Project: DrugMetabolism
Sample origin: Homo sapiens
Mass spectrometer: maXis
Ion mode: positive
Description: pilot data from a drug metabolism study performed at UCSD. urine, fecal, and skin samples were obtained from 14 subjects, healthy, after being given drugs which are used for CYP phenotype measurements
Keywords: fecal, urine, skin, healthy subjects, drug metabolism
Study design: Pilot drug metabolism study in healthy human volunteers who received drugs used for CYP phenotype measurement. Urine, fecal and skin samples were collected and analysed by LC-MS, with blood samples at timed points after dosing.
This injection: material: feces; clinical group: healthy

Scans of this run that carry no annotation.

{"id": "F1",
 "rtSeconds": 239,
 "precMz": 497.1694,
 "peaks": {"497.1757": 100, "277.0672": 14, "495.2171": 9, "375.1424": 6, "495.3672": 4, "489.2300": 3, "279.1731": 3, "153.0885": 3, "439.0567": 3, "134.9220": 3, "153.1288": 3, "209.1191": 3, "411.2882": 3, "474.5184": 3, "377.2006": 3, "433.9811": 3, "436.1497": 3, "167.1009": 2, "411.2486": 2, "337.1062": 2, "400.7956": 2, "435.2932": 2}}

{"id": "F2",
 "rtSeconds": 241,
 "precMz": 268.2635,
 "peaks": {"268.2623": 100, "178.0522": 11, "195.0723": 9, "237.0327": 9, "200.0012": 9, "148.9266": 7, "254.0966": 7, "85.0238": 7, "133.0540": 6, "203.8899": 5, "245.0477": 5}}

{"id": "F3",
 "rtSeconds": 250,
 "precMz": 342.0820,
 "peaks": {"105.0292": 100, "149.0567": 86, "283.0247": 75, "265.0125": 26, "342.0808": 20, "340.1166": 19, "238.9965": 16, "284.0267": 12, "150.0612": 10, "163.0743": 10, "285.0244": 7, "253.2139": 6, "106.0334": 6, "212.9827": 5, "266.0179": 5, "220.9870": 5, "182.9699": 5, "281.0355": 5, "267.0181": 4, "237.0020": 3, "257.0081": 3, "204.9681": 3}}

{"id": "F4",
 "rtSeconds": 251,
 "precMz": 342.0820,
 "peaks": {"149.0572": 100, "283.0243": 85, "105.0289": 71, "265.0119": 33, "342.0835": 21, "150.0588": 13, "238.9975": 11, "281.0322": 11, "284.0244": 9, "253.2133": 8, "163.0710": 7, "267.0159": 7, "340.1114": 6, "340.2605": 6, "212.9837": 6, "220.9809": 6, "257.0056": 5, "266.0183": 4, "306.0476": 4, "182.9707": 4, "194.9760": 4, "164.0988": 4}}

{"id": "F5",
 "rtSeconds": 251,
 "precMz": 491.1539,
 "peaks": {"334.0957": 100, "335.0985": 11, "149.0572": 7, "475.1089": 5, "105.0285": 2}}

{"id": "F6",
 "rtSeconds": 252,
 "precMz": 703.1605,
 "peaks": {"407.0583": 100, "409.0580": 54, "389.0457": 48, "408.0599": 40, "410.0600": 17, "390.0423": 16, "178.9995": 16, "247.1586": 14, "391.0907": 14, "391.0328": 12, "567.0794": 12, "282.1635": 11, "389.1927": 10, "551.2923": 10, "365.1446": 9, "388.0903": 9, "420.8754": 9, "149.0507": 8, "199.1213": 8, "387.2680": 8, "293.1933": 8, "437.2002": 8}}

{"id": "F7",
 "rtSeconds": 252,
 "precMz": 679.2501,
 "peaks": {"365.1367": 100, "337.1072": 63, "366.1377": 36, "363.1176": 11, "338.1040": 10, "657.3907": 6, "191.0503": 6, "250.0329": 6, "334.0995": 5, "470.0511": 5, "395.1659": 5, "282.0261": 5, "552.0496": 5, "676.9178": 5, "229.1339": 5, "353.0460": 4, "475.2419": 4, "575.1697": 4, "164.9180": 4, "323.2076": 4, "399.2224": 4, "589.1204": 4}}

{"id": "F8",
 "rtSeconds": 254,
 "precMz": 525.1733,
 "peaks": {"525.1724": 100, "184.0698": 16, "522.3416": 9, "337.2707": 6, "262.9926": 5, "523.3442": 5, "173.0156": 5, "443.3493": 4, "105.1011": 4, "368.2097": 4, "481.2490": 4, "178.0823": 4, "470.0351": 4, "356.2617": 3, "361.0485": 3, "327.1086": 3, "337.2340": 3, "338.2795": 3, "518.1802": 3, "404.3570": 3, "492.9961": 3, "289.1579": 3}}

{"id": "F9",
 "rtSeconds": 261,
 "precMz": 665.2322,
 "peaks": {"351.1180": 100, "337.1052": 94, "338.1111": 22, "352.1290": 12, "389.2681": 9, "353.0814": 8, "586.1732": 8, "633.3112": 8, "399.1202": 8, "484.3619": 7, "625.7758": 7, "337.0544": 7, "455.1767": 7, "511.9732": 7, "534.5853": 7, "662.3621": 7, "663.3749": 7, "261.1717": 6, "307.9459": 6, "367.1484": 6, "469.7024": 6, "663.3156": 6}}

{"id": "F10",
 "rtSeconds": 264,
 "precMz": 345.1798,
 "peaks": {"345.1798": 100, "163.0699": 22, "289.1154": 20, "227.0357": 9, "184.0741": 8, "226.1769": 8, "277.0059": 7, "164.0774": 7, "323.0807": 7, "329.8937": 7, "273.2550": 6, "286.1558": 6, "343.2707": 6, "343.3735": 6, "105.0287": 5, "271.2256": 5, "308.2686": 5}}

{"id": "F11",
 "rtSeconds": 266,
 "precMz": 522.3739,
 "peaks": {"184.0714": 100, "339.2862": 35, "519.3312": 5, "506.7548": 5, "183.9948": 5, "315.0595": 5, "261.1129": 4, "434.2136": 4, "125.0052": 4, "433.2768": 4, "258.1112": 4, "149.0523": 4, "151.1116": 4, "124.0772": 3, "383.4577": 3, "255.1575": 3, "471.2375": 3, "88.0351": 3, "337.1002": 3, "297.2039": 3, "307.2843": 3, "476.8201": 3}}

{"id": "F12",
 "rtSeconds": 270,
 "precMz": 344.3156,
 "peaks": {"255.2323": 100, "344.3157": 79, "163.0727": 72, "256.2357": 18, "105.0302": 10, "164.0783": 8, "255.1890": 6, "324.1240": 4, "237.1258": 4, "287.0876": 4, "81.0651": 3, "90.0846": 3, "199.1081": 3, "168.1217": 3, "230.1238": 3, "192.9560": 3, "226.0533": 3, "325.2104": 3, "281.0841": 3, "313.1774": 3, "303.0309": 3, "131.0828": 2}}

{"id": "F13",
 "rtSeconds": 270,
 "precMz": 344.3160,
 "peaks": {"344.3159": 100, "255.2294": 99, "163.0722": 42, "256.2351": 23, "105.0299": 7, "257.2352": 7, "205.0006": 7, "163.0376": 6, "342.2314": 6, "255.2898": 6, "172.0739": 5, "285.0250": 5, "324.0183": 5, "204.1785": 4, "251.1634": 4, "164.0846": 4, "241.2372": 4, "256.2013": 4, "209.0631": 4, "266.7876": 4, "269.1220": 4, "138.0622": 3}}

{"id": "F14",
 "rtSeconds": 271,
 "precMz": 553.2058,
 "peaks": {"553.2028": 100, "551.3173": 21, "551.6523": 10, "193.0838": 7, "551.5728": 7, "333.0867": 6, "177.1129": 4, "418.0535": 3, "429.6916": 3, "483.2584": 3, "488.5553": 3, "414.6950": 3, "495.2655": 3, "550.9753": 3, "388.3123": 3, "221.1358": 2, "431.1459": 2, "509.2943": 2, "515.2192": 2, "517.1259": 2, "551.4060": 2, "197.0268": 2}}

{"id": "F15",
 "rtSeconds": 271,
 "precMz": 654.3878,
 "peaks": {"337.1041": 100, "654.3806": 62, "338.1106": 24, "166.0888": 11, "652.4039": 9, "188.1022": 9, "89.0555": 9, "353.1753": 8, "177.1082": 7, "133.0822": 7, "652.7134": 7, "210.1144": 6, "146.0909": 5, "232.1337": 5, "265.1407": 5, "144.0733": 4, "606.3656": 4, "339.1131": 4, "616.0012": 4, "355.2228": 4, "487.7917": 4, "265.1686": 4}}

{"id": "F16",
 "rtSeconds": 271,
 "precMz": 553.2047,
 "peaks": {"553.2042": 100, "551.3200": 18, "551.6569": 17, "124.0754": 5, "431.1679": 5, "333.0992": 4, "388.3091": 4, "551.5681": 4, "278.9128": 4, "89.0549": 3, "550.8279": 3, "550.6320": 3, "291.2344": 3, "257.8176": 3, "309.1844": 3, "259.1137": 3, "211.1328": 2, "549.2866": 2, "188.1051": 2, "234.0768": 2, "551.1667": 2, "412.1960": 2}}

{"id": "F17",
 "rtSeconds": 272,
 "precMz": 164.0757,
 "peaks": {"105.0294": 100, "164.0762": 52, "106.0325": 12, "106.8538": 2}}

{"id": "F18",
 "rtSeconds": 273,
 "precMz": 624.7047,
 "peaks": {"622.0286": 100, "623.0316": 16, "624.7006": 11, "540.0070": 3, "622.6941": 2}}

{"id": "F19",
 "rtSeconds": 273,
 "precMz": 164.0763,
 "peaks": {"105.0292": 100, "164.0766": 33, "106.0322": 12}}

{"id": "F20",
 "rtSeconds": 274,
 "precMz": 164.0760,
 "peaks": {"105.0298": 100, "164.0755": 49, "106.0320": 19, "95.0455": 3, "91.0421": 2}}

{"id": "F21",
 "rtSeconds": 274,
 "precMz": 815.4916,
 "peaks": {"815.4868": 100, "813.5052": 15, "812.9999": 14, "133.0844": 5, "812.4796": 5, "291.2304": 4, "177.1132": 3, "89.0552": 3, "365.1316": 2, "254.1320": 2, "309.1878": 2, "298.1669": 1, "166.0879": 1, "317.2481": 1, "131.0700": 1, "472.1374": 1, "804.4911": 1, "207.1259": 1, "221.1378": 1, "124.0748": 1, "363.1737": 1, "812.8724": 1}}

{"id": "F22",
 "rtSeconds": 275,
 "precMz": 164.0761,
 "peaks": {"105.0295": 100, "164.0763": 37, "106.0323": 5, "91.0511": 2}}

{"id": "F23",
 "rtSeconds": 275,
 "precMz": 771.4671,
 "peaks": {"771.4602": 100, "769.4856": 18, "768.9775": 14, "427.1046": 4, "177.1097": 4, "133.0839": 4, "89.0555": 4, "221.1360": 3, "768.4542": 3, "291.2334": 3, "433.0470": 2, "166.0891": 2, "428.1104": 2, "265.1617": 2, "365.1352": 1, "760.4742": 1, "287.1670": 1, "243.1467": 1, "165.0891": 1, "445.1184": 1, "760.9706": 1, "85.0964": 1}}

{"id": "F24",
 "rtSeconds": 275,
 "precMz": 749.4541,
 "peaks": {"749.4478": 100, "746.9679": 16, "747.4711": 15, "133.0819": 7, "177.1096": 7, "746.4393": 5, "89.0557": 4, "291.2308": 3, "221.1363": 3, "166.0871": 3, "265.1610": 3, "451.2333": 2, "199.1246": 2, "247.2073": 2, "243.1521": 2, "738.9597": 2, "131.0662": 1, "287.1775": 1, "188.1015": 1, "707.2950": 1, "738.4500": 1, "190.1187": 1}}

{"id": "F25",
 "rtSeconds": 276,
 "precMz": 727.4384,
 "peaks": {"727.4355": 100, "724.9559": 21, "725.4584": 17, "133.0823": 7, "177.1115": 4, "221.1369": 3, "89.0549": 3, "724.4269": 3, "291.2304": 3, "716.4473": 3, "243.1479": 2, "155.0967": 2, "247.2023": 2, "716.9492": 2, "188.1018": 2, "87.0383": 1, "131.0655": 1, "199.1249": 1, "210.1149": 1, "335.2629": 1, "265.1631": 1, "232.1266": 1}}

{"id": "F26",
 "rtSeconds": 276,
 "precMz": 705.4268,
 "peaks": {"365.1354": 100, "366.1389": 19, "705.4208": 15, "702.9408": 2}}

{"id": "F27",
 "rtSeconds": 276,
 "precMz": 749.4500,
 "peaks": {"749.4488": 100, "746.9693": 12, "747.4675": 9, "133.0833": 5, "177.1107": 3, "746.4373": 3, "199.1243": 2, "89.0546": 2, "221.1394": 2, "232.1292": 2, "291.2333": 2, "738.4518": 2, "165.0880": 2, "738.9597": 2, "144.0722": 2, "131.0659": 2, "369.2202": 1, "175.0960": 1, "166.0843": 1, "210.1128": 1, "333.2111": 1, "168.1035": 1}}

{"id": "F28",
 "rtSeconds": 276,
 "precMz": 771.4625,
 "peaks": {"771.4607": 100, "769.4800": 16, "768.9843": 14, "133.0803": 4, "247.2053": 3, "89.0550": 3, "265.1644": 3, "117.0863": 2, "188.1006": 2, "210.1158": 2, "311.1951": 2, "768.4502": 2, "291.2260": 2, "166.0880": 2, "163.1108": 2, "365.1367": 2, "177.1144": 2, "331.1718": 2, "366.1447": 2, "232.1267": 2, "760.4631": 2, "221.1371": 2}}

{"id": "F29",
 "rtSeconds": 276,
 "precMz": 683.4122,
 "peaks": {"683.4092": 100, "680.9319": 15, "681.4336": 8, "365.1354": 5, "366.1388": 5, "133.0827": 4, "177.1092": 4, "221.1373": 3, "89.0558": 2, "291.2321": 2, "338.1074": 2, "680.3925": 2, "247.2054": 1, "155.0952": 1, "672.4241": 1, "337.1035": 1, "265.1622": 1, "672.9197": 1, "199.1218": 1, "243.1498": 1, "210.1115": 1, "367.1442": 1}}

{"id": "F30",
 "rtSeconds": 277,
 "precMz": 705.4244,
 "peaks": {"705.4233": 100, "365.1363": 62, "366.1404": 13, "702.9435": 13, "703.4478": 8, "133.0835": 3, "89.0559": 3, "177.1100": 3, "221.1379": 3, "702.4019": 2, "291.2269": 2, "166.0885": 1, "247.2056": 1, "694.9398": 1, "199.1236": 1}}

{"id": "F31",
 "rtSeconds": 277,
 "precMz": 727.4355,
 "peaks": {"727.4368": 100, "724.9539": 13, "725.4554": 10, "133.0823": 4, "199.1286": 3, "89.0558": 3, "177.1108": 3, "291.2280": 3, "131.0712": 2, "165.0859": 2, "717.4387": 2, "243.1493": 1, "247.2060": 1, "221.1378": 1, "661.4025": 1, "144.0751": 1, "716.4393": 1, "85.0971": 1, "724.4271": 1, "210.1152": 1, "301.1909": 1, "337.1026": 1}}

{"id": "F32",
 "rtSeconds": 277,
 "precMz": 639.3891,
 "peaks": {"639.3825": 100, "636.9041": 7, "637.4011": 6, "177.1096": 4, "133.0833": 4, "89.0554": 3, "221.1387": 2, "339.1593": 2, "247.2055": 2, "628.8943": 2, "636.3749": 2, "291.2298": 2, "232.1243": 1, "87.0386": 1, "165.0853": 1, "102.0625": 1, "188.1010": 1, "166.0851": 1, "265.1689": 1, "131.0644": 1, "407.2052": 1, "199.1231": 1}}

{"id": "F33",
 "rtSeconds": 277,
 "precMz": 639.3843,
 "peaks": {"639.3824": 100, "636.9040": 7, "637.4093": 5, "133.0824": 4, "177.1124": 3, "89.0551": 3, "636.3764": 2, "339.1577": 2, "247.2040": 2, "291.2322": 2, "165.0885": 2, "628.8994": 2, "221.1354": 2, "628.3952": 1, "243.1535": 1, "166.0881": 1, "565.3181": 1, "155.0965": 1, "311.1989": 1, "188.1001": 1, "209.1157": 1, "210.1155": 1}}

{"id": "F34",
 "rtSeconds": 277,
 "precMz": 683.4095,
 "peaks": {"683.4103": 100, "680.9253": 13, "681.4317": 6, "133.0818": 4, "177.1141": 3, "365.1339": 3, "89.0541": 3, "366.1354": 3, "672.4104": 3, "221.1393": 2, "144.0738": 2, "199.1259": 2, "166.0882": 2, "680.4018": 2, "451.2222": 1, "232.1257": 1, "673.4207": 1, "338.1185": 1, "407.2010": 1, "291.2238": 1, "337.1037": 1, "672.9072": 1}}

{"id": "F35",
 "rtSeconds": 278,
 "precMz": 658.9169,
 "peaks": {"658.9131": 100, "133.0821": 89, "177.1098": 50, "89.0554": 42, "650.4024": 37, "221.1345": 28, "650.9091": 26, "166.0857": 23, "147.0794": 23, "291.2325": 22, "657.3403": 19, "243.1522": 18, "611.3400": 18, "124.0839": 16, "247.2091": 16, "628.8898": 16, "188.1016": 15, "587.3347": 15, "199.1221": 15, "203.1143": 14, "87.0405": 14, "117.0853": 14}}

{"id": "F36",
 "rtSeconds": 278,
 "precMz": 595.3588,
 "peaks": {"595.3561": 100, "593.3801": 4, "592.8763": 3, "133.0813": 3, "89.0557": 3, "592.3514": 3, "177.1111": 2, "291.2333": 2, "265.1616": 2, "199.1200": 2, "584.3635": 2, "121.0615": 1, "593.8502": 1, "247.2095": 1, "243.1509": 1, "221.1371": 1, "144.0732": 1, "451.2364": 1, "584.8625": 1, "155.0943": 1, "165.0885": 1, "87.0411": 1}}

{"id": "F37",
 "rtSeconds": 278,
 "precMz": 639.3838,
 "peaks": {"639.3827": 100, "637.4065": 6, "133.0831": 5, "177.1101": 3, "636.8945": 3, "89.0558": 3, "636.3632": 3, "451.2259": 2, "155.0923": 2, "166.0878": 2, "291.2332": 2, "210.1140": 2, "165.0874": 2, "121.0609": 2, "144.0760": 2, "247.2040": 2, "337.1059": 2, "199.1201": 1, "221.1380": 1, "331.1767": 1, "629.3917": 1, "628.3875": 1}}

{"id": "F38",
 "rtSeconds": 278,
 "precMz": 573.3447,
 "peaks": {"573.3431": 100, "570.8620": 6, "133.0820": 4, "89.0535": 3, "199.1227": 3, "571.3601": 2, "144.0732": 2, "165.0873": 2, "177.1082": 2, "570.3414": 2, "221.1378": 2, "291.2327": 2, "265.1606": 2, "247.2026": 2, "85.0963": 1, "155.0992": 1, "562.3538": 1, "570.6649": 1, "570.9974": 1, "562.8466": 1, "210.1150": 1, "146.0923": 1}}

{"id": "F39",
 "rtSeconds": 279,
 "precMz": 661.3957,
 "peaks": {"661.3969": 100, "658.9158": 7, "659.4157": 5, "658.3896": 4, "133.0836": 4, "89.0535": 4, "144.0742": 3, "658.7190": 3, "166.0880": 2, "659.7475": 2, "232.1236": 2, "407.2065": 2, "265.1618": 2, "650.9039": 2, "87.0425": 2, "177.1129": 2, "221.1334": 2, "625.3441": 1, "566.6705": 1, "264.2405": 1, "155.0954": 1, "255.1478": 1}}

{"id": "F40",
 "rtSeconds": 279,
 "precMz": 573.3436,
 "peaks": {"573.3427": 100, "571.3677": 4, "570.8615": 4, "133.0830": 4, "177.1109": 4, "570.3293": 4, "89.0542": 3, "570.6692": 3, "571.0046": 3, "562.3473": 2, "499.2826": 2, "562.8559": 2, "199.1247": 1, "144.0721": 1, "221.1361": 1, "243.1498": 1, "166.0934": 1, "563.3516": 1, "261.1092": 1, "165.0905": 1, "359.2899": 1, "291.2294": 1}}

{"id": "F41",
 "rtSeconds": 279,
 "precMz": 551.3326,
 "peaks": {"551.3292": 100, "133.0826": 4, "548.3192": 4, "89.0544": 3, "540.3374": 3, "177.1103": 3, "549.3572": 3, "199.1201": 2, "548.8699": 2, "298.1583": 2, "540.8450": 2, "155.0954": 2, "548.8328": 1, "102.0631": 1, "166.0874": 1, "451.2361": 1, "168.1056": 1, "121.0624": 1, "124.0800": 1, "472.2442": 1, "247.2067": 1, "375.2003": 1}}

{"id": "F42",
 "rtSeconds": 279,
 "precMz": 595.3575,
 "peaks": {"595.3564": 100, "592.8784": 5, "593.3577": 4, "592.3458": 4, "133.0838": 4, "177.1071": 3, "593.3935": 3, "592.4100": 3, "584.3533": 3, "166.0879": 2, "584.8712": 2, "311.1992": 2, "89.0528": 2, "276.1611": 2, "221.1390": 1, "248.2083": 1, "254.1462": 1, "199.1230": 1, "247.1960": 1, "299.1345": 1, "399.2742": 1, "452.2294": 1}}

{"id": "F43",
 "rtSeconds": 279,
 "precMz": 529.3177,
 "peaks": {"529.3160": 100, "89.0553": 5, "526.8360": 4, "177.1079": 4, "526.8044": 3, "527.3345": 2, "133.0829": 2, "166.0890": 2, "155.0963": 2, "526.3121": 2, "513.4765": 1, "526.9791": 1, "221.1354": 1, "455.2573": 1, "184.0726": 1, "199.1230": 1, "377.2393": 1, "518.8340": 1, "311.2023": 1, "527.6492": 1, "121.0615": 1, "291.2258": 1}}

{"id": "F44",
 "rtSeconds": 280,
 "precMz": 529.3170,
 "peaks": {"529.3170": 100, "133.0825": 6, "526.3085": 5, "526.6463": 4, "527.3345": 3, "89.0559": 3, "177.1087": 2, "183.1751": 2, "221.1355": 2, "163.1143": 2, "186.1122": 2, "291.2313": 2, "526.8105": 2, "178.1086": 1, "495.2543": 1, "247.2039": 1, "526.9707": 1, "121.0623": 1, "166.0915": 1, "85.0966": 1, "403.2110": 1, "392.7229": 1}}

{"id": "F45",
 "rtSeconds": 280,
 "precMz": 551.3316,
 "peaks": {"551.3304": 100, "548.3893": 5, "548.8455": 5, "291.2303": 4, "548.3415": 4, "548.3188": 4, "549.3243": 3, "540.8372": 3, "549.3770": 3, "133.0749": 2, "89.0567": 2, "144.0775": 2, "209.1115": 2, "547.3771": 2, "177.1098": 2, "199.1211": 2, "239.1103": 2, "149.0924": 2, "401.1493": 2, "540.3418": 2, "133.0910": 2, "407.2001": 2}}

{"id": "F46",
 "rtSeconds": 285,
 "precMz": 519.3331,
 "peaks": {"517.3710": 100, "519.3325": 49, "184.0695": 5, "133.0834": 4, "199.1206": 3, "315.2765": 2, "104.1007": 2}}

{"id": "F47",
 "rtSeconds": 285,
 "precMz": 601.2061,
 "peaks": {"601.2039": 100, "381.0970": 10, "479.1635": 5, "341.3058": 4, "233.0763": 4, "133.0817": 3, "583.4597": 2, "597.3832": 2, "598.3979": 2, "381.1349": 2, "580.6329": 2, "384.2612": 2, "480.1765": 2, "362.7019": 2, "565.3185": 1, "546.3454": 1, "590.4069": 1, "210.1140": 1, "303.1638": 1, "448.7590": 1, "507.3613": 1, "262.0417": 1}}

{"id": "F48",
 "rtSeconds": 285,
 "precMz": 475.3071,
 "peaks": {"473.3450": 100, "475.3063": 79, "133.0839": 5, "472.2949": 4, "102.0645": 3, "89.0552": 2}}

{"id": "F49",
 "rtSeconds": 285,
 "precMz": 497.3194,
 "peaks": {"497.3191": 100, "177.1085": 4, "494.8049": 4, "327.2897": 3, "495.3128": 3, "133.0805": 3, "86.1037": 3, "90.0603": 2, "494.3152": 2, "495.3426": 2, "277.2151": 2, "495.4019": 2, "124.0724": 2, "184.0686": 2, "155.0971": 2, "396.2346": 2, "239.1477": 1, "430.2788": 1, "221.1323": 1, "102.0611": 1, "323.2307": 1, "358.7171": 1}}

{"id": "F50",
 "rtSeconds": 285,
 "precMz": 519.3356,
 "peaks": {"517.3718": 100, "519.3322": 76, "184.0741": 5, "89.0542": 3, "516.8256": 2, "188.1030": 2}}

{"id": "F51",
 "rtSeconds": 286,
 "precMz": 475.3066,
 "peaks": {"475.3056": 100, "473.3451": 82, "127.1479": 5, "133.0841": 4, "177.1122": 4, "166.0836": 2, "89.0541": 2, "455.9355": 2, "85.0968": 2, "473.4196": 2, "322.7332": 2, "464.3188": 2}}

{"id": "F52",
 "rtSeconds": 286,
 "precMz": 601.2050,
 "peaks": {"601.2056": 100, "381.0941": 8, "233.0773": 5, "283.2602": 5, "479.1645": 5, "341.3051": 5, "382.1018": 4, "221.1350": 3, "342.3047": 2, "319.2242": 2, "287.2114": 2, "359.0068": 2, "183.1375": 1, "481.1505": 1, "324.9424": 1, "598.3887": 1, "149.1282": 1, "188.0972": 1, "253.0481": 1, "368.6955": 1, "199.1615": 1, "448.2477": 1}}

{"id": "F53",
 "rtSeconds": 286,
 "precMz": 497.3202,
 "peaks": {"497.3190": 100, "177.1094": 5, "486.8330": 2, "85.0989": 2, "494.8095": 2, "133.0759": 2, "155.1003": 2, "89.0541": 2, "327.1997": 2, "122.0623": 2, "495.3471": 2, "153.0838": 1, "199.1249": 1, "495.3829": 1, "479.3558": 1, "243.1478": 1, "279.2003": 1, "313.2777": 1, "309.2563": 1, "344.1496": 1, "486.3371": 1, "485.3299": 1}}

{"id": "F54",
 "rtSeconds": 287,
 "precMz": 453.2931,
 "peaks": {"453.2944": 100, "133.0829": 5, "89.0538": 4, "177.1123": 3, "450.7803": 3, "450.2835": 3, "451.3248": 2, "450.8250": 2, "283.1734": 2, "99.1120": 1, "188.0998": 1, "155.0932": 1, "451.2976": 1, "168.1078": 1, "311.0645": 1, "442.2980": 1, "122.0608": 1, "189.1127": 1, "257.2550": 1, "265.1621": 1, "399.3251": 1, "429.7873": 1}}

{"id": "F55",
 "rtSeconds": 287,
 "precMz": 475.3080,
 "peaks": {"475.3050": 100, "473.3452": 33, "155.0951": 3, "373.2078": 3, "232.1280": 3, "177.1102": 2, "472.2845": 2, "166.0824": 2, "464.3028": 2, "464.8175": 2, "472.8115": 2, "154.0856": 1, "102.0649": 1, "436.3336": 1, "473.2688": 1, "142.0770": 1, "163.0731": 1, "316.1458": 1, "103.0483": 1, "265.1761": 1, "364.8962": 1, "184.1326": 1}}

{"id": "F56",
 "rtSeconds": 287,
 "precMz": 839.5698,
 "peaks": {"839.5693": 100, "835.6216": 2, "836.6178": 1, "340.2219": 1, "365.1356": 1, "135.0642": 1, "234.1463": 1, "265.1381": 1, "545.2024": 1, "526.2304": 1, "593.3954": 1, "837.9923": 1, "235.1320": 1, "247.0923": 1, "765.2263": 1, "821.5959": 1, "367.2179": 1, "836.3451": 1, "177.1292": 1, "527.3309": 1, "638.2848": 1, "650.3781": 1}}

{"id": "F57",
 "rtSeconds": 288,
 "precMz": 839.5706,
 "peaks": {"839.5700": 100, "837.6375": 1, "836.6328": 1, "836.5218": 1, "835.6019": 1, "820.5875": 1, "319.2916": 1, "541.3391": 1, "575.2476": 1, "807.4155": 1, "530.2856": 1, "837.4988": 1, "722.6537": 1, "356.1958": 1, "497.9307": 1, "565.2646": 1, "794.0000": 1, "237.1462": 1, "531.2996": 1, "556.4813": 1, "665.4590": 1, "738.2091": 1}}

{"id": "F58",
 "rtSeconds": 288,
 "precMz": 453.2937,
 "peaks": {"453.2922": 100, "133.0837": 5, "450.2805": 3, "89.0532": 2, "102.0626": 2, "177.1083": 2, "221.1309": 2, "199.1206": 2, "451.2624": 1, "276.1621": 1, "113.1160": 1, "164.1022": 1, "383.7816": 1, "80.0508": 1, "155.0891": 1, "179.1154": 1, "207.0628": 1, "252.0816": 1, "353.2050": 1, "447.3954": 1, "91.0602": 1, "274.1508": 1}}

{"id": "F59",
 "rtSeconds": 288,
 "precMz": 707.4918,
 "peaks": {"707.4919": 100, "705.4717": 1}}

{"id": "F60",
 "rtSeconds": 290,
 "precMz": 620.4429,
 "peaks": {"620.4424": 100, "540.0041": 9, "393.9719": 4, "475.9906": 4, "477.9890": 3, "289.9414": 3, "558.0173": 3, "351.9590": 2, "415.9753": 2}}
